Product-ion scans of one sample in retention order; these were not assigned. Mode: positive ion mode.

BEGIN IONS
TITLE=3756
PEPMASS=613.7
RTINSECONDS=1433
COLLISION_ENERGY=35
484.1 100
355.1 51
595.1 24
485.3 11
483.5 8
466.1 5
356.1 4
538.2 3
596.0 3
450.9 2
482.1 2
END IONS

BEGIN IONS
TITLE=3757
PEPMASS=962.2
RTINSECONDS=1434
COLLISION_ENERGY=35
903.6 100
782.3 67
325.1 67
798.0 56
487.9 42
942.4 38
END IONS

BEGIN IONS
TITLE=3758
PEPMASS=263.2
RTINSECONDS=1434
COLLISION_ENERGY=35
131.9 100
245.0 38
235.0 13
217.1 11
221.3 7
227.9 7
181.8 6
86.0 6
246.0 6
232.9 5
214.7 4
124.7 3
141.9 3
201.1 3
207.3 3
129.9 3
227.0 2
134.0 2
END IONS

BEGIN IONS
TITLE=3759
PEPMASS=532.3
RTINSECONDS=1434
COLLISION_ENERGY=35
268.7 100
238.8 88
400.9 86
400.1 46
294.8 10
514.2 7
365.5 6
383.1 6
220.8 5
258.8 5
340.1 5
498.5 5
353.2 4
384.0 4
240.9 4
486.2 3
386.4 3
282.2 3
END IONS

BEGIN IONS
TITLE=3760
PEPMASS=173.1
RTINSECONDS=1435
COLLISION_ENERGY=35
131.9 100
154.9 46
145.0 32
130.9 20
126.9 16
58.9 6
150.0 4
163.2 4
156.1 4
115.0 4
98.8 4
156.8 4
116.9 3
142.7 3
116.0 2
112.7 2
END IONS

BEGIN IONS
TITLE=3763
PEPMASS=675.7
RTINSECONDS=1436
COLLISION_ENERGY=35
658.3 100
544.1 76
602.1 71
545.1 45
561.8 39
613.4 38
546.1 33
310.9 32
550.2 30
475.7 27
615.4 24
500.1 21
539.6 15
445.2 12
END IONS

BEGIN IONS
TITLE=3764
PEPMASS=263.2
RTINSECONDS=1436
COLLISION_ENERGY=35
132.0 100
245.1 37
217.0 12
228.0 5
179.9 4
226.9 4
221.9 4
85.9 4
244.4 3
172.1 2
245.9 2
191.1 2
219.1 2
END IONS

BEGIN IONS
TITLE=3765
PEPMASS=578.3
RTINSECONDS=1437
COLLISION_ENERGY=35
447.1 100
446.5 12
END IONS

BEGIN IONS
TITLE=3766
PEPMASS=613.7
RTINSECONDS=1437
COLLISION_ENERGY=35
484.1 100
355.2 57
595.0 9
595.8 7
482.1 6
356.2 6
578.0 4
485.1 4
569.5 3
538.3 2
466.5 2
458.9 2
539.3 2
END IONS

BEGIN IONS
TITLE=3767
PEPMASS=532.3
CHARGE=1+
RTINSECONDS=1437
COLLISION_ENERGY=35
239.0 100
400.8 89
268.9 87
295.0 16
486.2 14
268.2 11
514.3 6
466.6 5
425.9 4
294.2 4
352.0 4
334.3 3
345.0 3
473.1 2
END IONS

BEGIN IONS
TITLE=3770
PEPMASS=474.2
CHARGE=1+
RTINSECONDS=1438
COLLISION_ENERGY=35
311.8 100
294.2 65
343.0 45
324.8 44
293.6 32
410.0 24
282.1 23
456.4 23
289.0 22
163.0 19
240.5 18
344.2 13
229.1 11
239.5 10
437.9 9
439.0 8
409.3 8
465.0 7
END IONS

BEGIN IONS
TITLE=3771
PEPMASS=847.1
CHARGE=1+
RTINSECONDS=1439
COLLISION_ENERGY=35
641.7 100
802.9 75
718.2 70
715.7 69
717.3 53
743.1 51
829.6 42
627.7 38
END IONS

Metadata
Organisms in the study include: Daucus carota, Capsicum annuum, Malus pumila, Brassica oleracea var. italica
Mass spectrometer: LTQ-FT (Thermo Fisher Scientific)
Run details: organism: Daucus carota; tissue: root; isolate: KDRI2022_SE62_KP004
Title: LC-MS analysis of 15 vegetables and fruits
